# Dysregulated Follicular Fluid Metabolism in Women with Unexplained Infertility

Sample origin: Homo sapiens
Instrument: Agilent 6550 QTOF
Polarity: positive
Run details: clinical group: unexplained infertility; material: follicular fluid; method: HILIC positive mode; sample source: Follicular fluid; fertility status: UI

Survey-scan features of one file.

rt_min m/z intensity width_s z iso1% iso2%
1.11 397.208 1.5e4 19 - - -
1.11 331.223 1.2e4 8 - - -
1.11 416.281 1.1e4 8 - - -
1.11 109.100 1.1e4 11 - - -
1.11 520.504 9.5e3 11 - - -
1.11 474.321 7.9e3 8 - - -
1.11 430.297 7.9e3 8 - - -
1.11 386.272 7.5e3 8 - - -
1.11 342.210 6.7e3 11 - - -
1.16 485.355 2.1e5 8 1 25 4
1.16 274.272 8.8e4 11 - - -
1.16 272.183 4.1e4 8 - - -
1.16 520.328 3.5e4 16 - - -
1.16 476.302 3.4e4 16 - - -
1.16 564.354 3.3e4 8 1 26 -
1.16 608.385 3.0e4 22 - - -
1.16 114.090 3.0e4 16 - - -
1.16 346.219 2.4e4 8 - - -
1.16 652.405 2.3e4 8 1 29 -
1.16 521.331 2.2e4 8 1 27 22
1.16 295.161 1.7e4 8 - - -
1.16 696.431 1.6e4 8 - - -
1.16 388.251 1.6e4 26 - - -
1.16 243.181 1.4e4 8 - - -
1.16 402.266 7.2e3 11 - - -
1.16 351.282 7.0e3 22 - - -
1.20 806.564 1.3e6 12 1 48 -
1.20 834.595 4.2e5 18 1 49 -
1.20 836.608 1.8e5 12 1 38 26
1.20 794.599 1.8e5 12 1 46 -
1.20 792.583 6.2e4 12 1 44 -
1.20 820.611 2.7e4 12 1 45 -
1.20 818.599 1.9e4 15 1 46 -
1.20 790.568 1.4e4 18 1 46 -
1.20 848.643 8.9e3 18 1 54 -
1.25 758.565 4.3e6 12 1 44 -
1.25 782.564 3.6e6 12 1 46 -
1.25 810.595 2.0e6 12 1 47 24
1.25 786.595 1.9e6 15 1 43 20
1.25 760.578 1.8e6 15 1 36 11
1.25 784.578 1.5e6 12 1 38 -
1.25 808.579 8.1e5 12 1 44 -
1.25 734.564 1.7e5 15 1 37 8
1.25 768.584 1.7e5 12 1 41 27
1.25 184.071 1.6e5 12 - - -
1.25 780.547 1.4e5 15 1 43 -
1.25 766.568 1.1e5 12 1 43 -
1.25 796.611 9.0e4 12 1 36 13
1.25 756.547 8.3e4 12 - - -
1.25 742.568 7.6e4 12 1 40 -
1.25 832.577 7.0e4 15 1 47 -
1.25 732.547 6.4e4 12 1 37 -
1.25 744.582 5.8e4 15 1 37 -
1.25 746.598 3.9e4 13 1 39 11
1.25 822.627 1.8e4 15 1 49 -
1.25 830.559 1.7e4 15 1 43 -
1.25 720.582 1.5e4 13 1 40 -
1.25 718.568 1.3e4 13 - - -
1.25 876.676 1.2e4 18 - - -
1.25 824.638 1.1e4 18 - - -
1.25 850.657 9.6e3 21 - - -
1.25 730.531 8.7e3 13 - - -
1.33 804.545 6.7e4 15 1 46 -
1.33 828.543 1.9e4 15 1 45 -
1.33 796.520 1.8e4 13 1 41 -
1.33 878.694 1.4e4 16 - - -
1.33 820.517 1.2e4 18 1 47 -
1.33 824.548 8.8e3 16 1 46 -
1.33 852.671 6.7e3 16 - - -
1.37 340.256 1.1e5 15 - - -
1.37 453.339 9.2e4 15 1 24 5
1.37 577.513 5.3e4 18 1 36 11
1.37 603.528 2.4e4 15 1 38 17
1.37 227.173 2.3e4 16 1 16 -
1.37 362.238 1.2e4 13 - - -
1.37 551.497 1.1e4 15 1 35 -
1.37 322.245 8.3e3 15 - - -
1.37 377.302 6.8e3 25 - - -
1.41 874.779 3.0e5 40 1 55 -
1.41 876.793 2.2e5 38 1 47 15
1.41 873.766 7.5e4 44 - - -
1.41 900.793 7.4e4 40 1 52 -
1.41 848.762 6.1e4 44 1 53 -
1.41 807.627 6.0e4 13 - - -
1.41 902.807 5.6e4 38 1 53 30
1.41 850.777 4.9e4 40 1 46 14
1.41 899.780 3.0e4 47 - - -
1.41 805.612 1.8e4 15 - - -
1.41 250.985 1.1e4 10 - - -
1.41 881.746 1.0e4 51 - - -
1.41 926.805 1.0e4 44 1 56 -
1.41 248.219 7.1e3 28 - - -
1.46 813.678 8.0e5 18 1 49 25
1.46 811.662 5.9e5 17 1 52 -
1.46 785.646 2.9e5 17 - - -
1.46 787.661 2.6e5 18 1 41 10
1.46 759.629 1.5e5 12 - - -
1.46 729.584 1.3e5 15 1 40 -
1.46 809.645 1.1e5 15 - - -
1.46 799.662 8.0e4 15 1 46 -
1.46 757.615 7.4e4 15 - - -
1.46 835.657 3.5e4 28 1 49 29
1.46 189.100 2.6e4 17 - - -
1.46 833.642 2.4e4 17 - - -
1.46 773.645 2.1e4 15 1 45 -
1.46 566.422 2.1e4 15 1 31 -
1.46 426.353 1.7e4 15 1 30 -
1.46 781.611 1.5e4 15 - - -
1.46 753.577 1.3e4 24 1 44 -
1.46 752.552 1.2e4 15 - - -
1.46 750.536 1.2e4 15 - - -
1.46 764.516 1.1e4 15 1 51 -
1.46 748.521 1.0e4 15 1 46 -
1.46 755.597 8.6e3 17 - - -
1.46 827.689 6.9e3 24 1 49 45
1.46 751.556 6.7e3 21 - - -
1.51 703.570 1.8e6 24 1 39 12
1.51 701.554 2.8e5 21 1 41 -
1.51 731.600 2.3e5 18 1 40 16
1.51 725.550 7.8e4 31 1 39 23
1.51 246.204 7.2e4 20 1 15 -
1.51 801.676 6.6e4 28 1 41 12
1.51 675.537 6.1e4 31 1 35 11
1.51 689.552 2.4e4 31 1 44 -
1.51 741.523 1.8e4 28 - - -
1.51 400.338 1.4e4 21 - - -
1.51 424.339 1.4e4 15 - - -
1.51 717.583 1.2e4 21 - - -
1.51 723.533 1.1e4 37 - - -
1.51 724.527 1.1e4 21 - - -
1.51 398.321 8.3e3 26 - - -
1.51 673.521 6.8e3 38 1 39 -
1.51 740.514 6.7e3 26 - - -
1.58 293.241 2.0e5 35 1 14 2
1.58 160.131 3.1e4 38 - - -
1.62 370.291 1.2e4 38 - - -
1.67 202.179 1.7e6 23 1 12 1
1.67 102.090 3.1e4 23 - - -
1.67 441.327 1.0e4 25 - - -
1.67 895.708 8.2e3 51 - - -
1.77 118.121 6.8e3 34 - - -
1.84 369.349 3.0e5 36 1 25 3
1.84 663.448 8.0e4 191 1 49 -
1.84 690.611 2.4e4 27 1 51 17
1.84 879.730 1.5e4 49 1 58 -
1.84 368.276 1.0e4 38 1 27 -
1.89 104.106 1.3e5 22 1 5 -
1.89 666.612 6.8e4 27 1 47 13
1.89 235.058 4.4e4 29 1 11 -
1.89 671.567 3.6e4 31 1 45 18
1.89 565.561 2.5e4 195 1 39 -
1.89 695.567 1.7e4 36 1 50 21
1.89 687.541 1.1e4 36 1 49 -
1.93 537.530 3.0e4 195 - - -
1.93 342.261 1.1e4 35 1 20 -
1.93 532.400 7.3e3 173 - - -
1.98 480.340 8.5e3 71 1 26 -
2.03 546.348 3.0e4 81 1 26 -
2.10 524.368 3.4e5 80 1 24 4
2.10 544.335 6.7e4 80 1 29 -
2.10 121.038 3.0e4 22 - - -
2.10 158.152 2.4e4 51 1 11 -
2.10 568.335 1.5e4 81 1 31 -
2.14 810.595 1.2e6 27 1 47 28
2.14 834.595 2.5e5 24 1 47 -
2.14 794.599 1.0e5 24 1 43 -
2.14 836.608 1.0e5 24 1 39 29
2.14 832.576 7.2e4 24 1 44 -
2.14 804.545 6.0e4 30 1 45 -
2.14 766.568 6.0e4 27 1 45 -
2.14 792.583 3.5e4 24 1 44 -
2.14 828.544 2.2e4 30 1 47 -
2.14 830.558 1.8e4 30 1 47 -
2.14 820.611 1.7e4 24 1 50 -
2.14 822.627 1.4e4 27 1 45 -
2.14 820.518 1.4e4 33 1 53 -
2.14 818.599 1.3e4 27 1 46 -
2.14 878.692 1.3e4 27 - - -
2.14 876.675 1.2e4 27 - - -
2.14 848.548 1.0e4 36 1 55 -
2.14 790.568 9.9e3 22 1 47 -
2.14 824.640 8.4e3 30 1 47 26
2.14 856.574 8.2e3 22 1 54 -
2.14 848.643 7.6e3 30 1 54 -
2.14 850.658 7.5e3 30 1 57 -
2.19 782.564 1.9e6 27 1 46 -
2.19 806.565 6.7e5 27 1 50 -
2.19 808.579 4.7e5 30 1 40 -
2.19 768.584 9.6e4 27 1 41 30
2.19 796.611 5.3e4 27 1 40 15
2.26 784.579 8.3e5 30 1 40 -
2.26 742.568 4.2e4 30 1 42 -
2.26 184.071 3.6e4 27 1 6 -
2.30 786.596 1.2e6 29 1 43 20
2.30 780.546 1.0e5 33 1 44 -
2.30 744.582 3.4e4 29 1 40 -
2.30 772.596 1.3e4 29 1 40 40
2.30 822.530 6.6e3 36 1 46 -
2.38 758.565 2.5e6 26 1 44 -
2.38 760.579 1.1e6 26 1 38 10
2.38 756.547 4.2e4 26 1 45 -
2.38 746.597 2.7e4 33 1 37 13
2.38 824.548 9.8e3 33 1 44 -
2.38 718.568 9.5e3 33 1 55 -
2.43 734.563 1.0e5 26 1 37 8
2.43 732.547 3.5e4 27 1 41 -
2.43 796.520 2.2e4 26 1 42 -
2.43 798.532 1.0e4 29 1 37 -
2.43 952.621 7.4e3 55 1 66 -
2.43 706.531 6.6e3 26 1 39 -
2.48 720.581 1.1e4 32 1 46 -
2.53 534.291 1.7e4 49 1 29 -
2.59 423.166 1.6e4 13 - - -
2.59 665.455 9.5e3 199 - - -
2.59 483.361 6.8e3 38 - - -
2.69 522.351 1.2e5 79 1 25 -
2.69 482.356 1.0e4 74 - - -
2.69 478.324 8.1e3 68 1 30 -
2.74 496.337 1.5e6 70 1 25 4
2.74 520.335 1.1e5 76 1 24 -
2.74 518.317 7.4e4 56 1 23 -
2.74 494.320 2.3e4 67 - - -
2.74 150.111 2.0e4 46 - - -
2.74 542.317 7.0e3 75 - - -
2.74 510.351 6.8e3 82 1 35 -
2.74 508.371 6.8e3 80 - - -
2.78 114.065 1.8e5 26 1 5 -
2.78 136.060 9.8e3 42 - - -
2.90 671.568 3.1e4 67 1 46 18
2.90 695.567 1.4e4 62 1 50 20
3.01 242.126 7.2e3 253 - - -
3.06 585.369 7.0e3 33 1 36 -
3.12 538.533 1.1e4 197 - - -
3.18 369.349 2.3e5 74 1 26 3
3.18 426.354 1.7e4 24 1 26 -
3.24 690.612 2.7e4 71 1 49 -
3.24 424.339 1.5e4 25 1 29 -
3.29 400.338 1.7e4 26 1 23 -
3.36 666.613 8.8e4 68 1 46 15
3.36 398.322 9.1e3 29 1 32 -
3.36 262.069 8.3e3 89 - - -
3.42 687.542 1.2e4 79 1 50 -
3.48 370.292 2.3e4 31 1 22 -
3.48 680.473 6.7e3 105 1 60 -
3.55 368.276 2.0e4 26 1 25 -
3.55 531.402 1.8e4 197 - - -
3.55 721.500 1.5e4 78 - - -
3.67 135.009 2.0e4 65 - - -
3.67 177.056 1.4e4 65 - - -
3.67 137.025 1.1e4 79 - - -
3.67 344.276 9.3e3 35 - - -
3.67 237.058 7.8e3 79 - - -
3.75 342.261 2.4e4 31 1 22 -
3.75 160.106 1.1e4 86 - - -
3.75 515.408 6.6e3 110 - - -
3.80 159.045 4.7e4 69 1 12 -
3.80 722.502 8.9e3 104 1 29 -
3.80 485.286 6.7e3 194 - - -
3.87 235.059 2.2e5 76 1 9 -
3.87 102.127 1.4e4 110 - - -
3.87 473.260 1.4e4 93 - - -
3.87 432.234 7.4e3 108 1 39 -
3.92 338.338 2.1e4 124 - - -
3.92 316.245 1.8e4 25 1 21 -
3.92 124.085 9.4e3 113 - - -
3.99 314.230 2.7e4 25 1 22 -
3.99 250.985 2.5e4 89 - - -
4.06 290.266 9.8e3 163 - - -
4.10 805.614 2.3e4 24 1 56 -
4.10 734.616 1.2e4 31 1 24 -
4.17 807.629 5.9e4 20 1 50 -
4.17 706.584 5.3e4 32 1 21 -
4.22 813.679 1.8e6 22 1 47 -
4.22 811.664 9.8e5 18 1 48 -
4.22 799.663 1.7e5 20 1 45 -
4.22 809.646 1.6e5 18 1 51 -
4.22 835.659 5.7e4 18 1 48 -
4.22 833.643 3.3e4 18 1 51 -
4.22 827.691 1.6e4 22 1 52 -
4.22 797.643 1.2e4 18 1 50 -
4.22 839.689 1.2e4 18 1 44 -
4.22 288.214 1.0e4 18 - - -
4.22 841.706 7.9e3 26 1 50 -
4.22 779.595 7.0e3 22 1 50 -
4.27 787.663 5.9e5 22 1 48 11
4.27 785.648 4.9e5 20 1 50 -
4.27 801.678 2.4e5 22 1 43 11
4.27 757.616 1.2e5 20 1 60 -
4.27 783.630 6.7e4 20 1 49 -
4.27 773.646 4.4e4 22 1 42 11
4.27 851.632 2.2e4 22 1 50 -
4.27 781.613 1.8e4 20 - - -
4.27 829.705 1.2e4 25 1 43 -
4.27 755.598 1.2e4 20 1 46 -
4.27 849.616 1.2e4 20 1 45 -
4.27 771.628 1.1e4 20 1 49 -
4.27 823.656 8.0e3 25 1 48 -
4.32 759.631 2.3e5 18 1 45 10
4.32 729.585 2.2e5 18 1 40 -
4.32 310.198 2.6e4 22 - - -
4.32 753.578 1.5e4 18 1 44 -
4.32 745.613 1.1e4 21 1 49 -
4.32 825.617 8.5e3 21 1 48 -
4.36 703.570 3.3e6 15 1 39 10
4.36 701.555 5.0e5 15 1 43 -
4.36 731.601 4.1e5 18 1 40 10
4.36 184.071 1.1e5 18 1 5 -
4.36 725.550 9.8e4 18 1 39 21
4.36 286.199 2.3e4 21 1 16 -
4.36 717.583 2.0e4 18 1 45 -
4.36 723.533 1.5e4 18 - - -
4.36 752.553 1.3e4 15 - - -
4.36 748.520 7.6e3 15 1 54 -
4.43 675.538 1.8e5 15 1 35 7
4.43 741.524 6.0e4 15 1 39 14
4.43 689.553 5.2e4 15 1 38 -
4.43 812.606 2.1e4 29 - - -
4.43 897.627 2.0e4 18 1 48 20
4.43 673.521 1.9e4 15 1 38 -
4.43 769.555 1.5e4 15 1 40 -
4.43 724.528 1.3e4 15 - - -
4.43 750.534 1.0e4 15 - - -
4.43 739.507 9.0e3 15 - - -
4.47 480.340 6.4e4 15 1 25 -
4.47 764.514 1.2e4 15 1 55 -
4.47 740.513 1.1e4 15 - - -
4.47 766.527 7.0e3 18 - - -
4.52 572.364 1.3e4 15 1 37 -
4.52 744.546 1.1e4 13 - - -
4.52 552.395 9.8e3 15 - - -
4.58 544.336 7.3e5 13 1 28 -
4.58 546.349 2.3e5 16 1 24 -
4.58 568.335 1.3e5 15 1 30 -
4.58 548.364 3.4e4 16 1 25 -
4.58 570.349 3.3e4 15 1 29 -
4.58 188.069 2.7e4 15 - - -
4.58 550.380 2.3e4 15 1 34 -
4.58 718.425 2.1e4 16 1 39 -
4.58 566.318 2.1e4 13 1 28 -
4.58 247.142 2.0e4 15 - - -
4.58 582.291 1.4e4 13 - - -
4.58 158.116 1.1e4 33 - - -
4.58 538.381 6.5e3 15 - - -
4.62 524.368 3.0e6 16 1 25 4
4.62 522.352 1.2e6 13 1 27 -
4.62 562.322 6.1e4 16 1 25 10
4.62 510.351 4.3e4 16 1 29 13
4.62 542.318 3.5e4 16 - - -
4.62 560.306 2.3e4 16 1 27 -
4.62 506.355 1.8e4 19 1 27 -
4.62 716.409 8.5e3 16 1 47 -
4.68 496.338 9.6e6 17 1 31 5
4.68 520.336 9.2e5 16 1 26 -
4.68 518.318 4.4e5 17 1 22 -
4.68 534.292 2.2e5 13 1 24 9
4.68 991.665 1.3e5 13 1 49 -
4.68 478.325 1.1e5 13 1 22 -
4.68 104.106 4.1e4 20 - - -
4.68 459.244 1.6e4 17 1 29 -
4.68 558.290 1.6e4 16 - - -
4.68 504.338 8.6e3 16 - - -
4.68 508.330 7.8e3 20 - - -
4.68 502.321 7.0e3 25 - - -
4.68 525.190 6.6e3 80 - - -
4.73 494.321 1.9e5 17 1 25 -
4.73 690.395 7.3e4 17 1 33 11
4.73 508.371 5.7e4 17 1 26 -
4.73 482.320 2.6e4 14 - - -
4.73 554.386 1.4e4 20 - - -
4.73 719.562 1.0e4 14 - - -
4.73 576.275 8.8e3 20 - - -
4.79 482.356 9.5e4 18 1 23 -
4.79 468.304 6.1e4 18 1 29 8
4.79 455.298 1.2e4 77 - - -
4.85 423.167 1.1e4 21 - - -
4.85 394.245 8.5e3 72 - - -
4.91 211.153 2.2e4 281 - - -
4.91 349.085 9.4e3 74 - - -
4.91 426.274 6.8e3 115 - - -
4.97 341.219 3.3e4 63 1 24 -
4.97 592.312 8.8e3 173 1 29 -
4.97 483.295 8.4e3 59 - - -
4.97 200.185 7.6e3 93 - - -
5.03 144.101 2.1e5 22 1 8 -
5.03 126.101 5.4e4 314 1 8 -
5.03 412.256 1.8e4 69 - - -
5.03 471.088 1.8e4 45 1 27 19
5.03 213.132 1.5e4 338 - - -
5.10 617.324 8.2e3 49 1 43 -
5.10 384.262 7.0e3 90 - - -
5.10 413.265 6.8e3 100 - - -
5.16 252.160 1.3e4 151 - - -
5.16 227.148 1.2e4 314 - - -
5.16 589.293 9.2e3 49 1 37 -
5.23 302.194 7.9e4 48 1 15 -
5.23 548.287 3.5e4 178 1 26 -
5.23 427.297 7.9e3 91 - - -
5.23 640.411 7.0e3 65 1 44 -
5.23 282.189 6.9e3 275 - - -
5.29 118.085 5.2e5 23 1 6 -
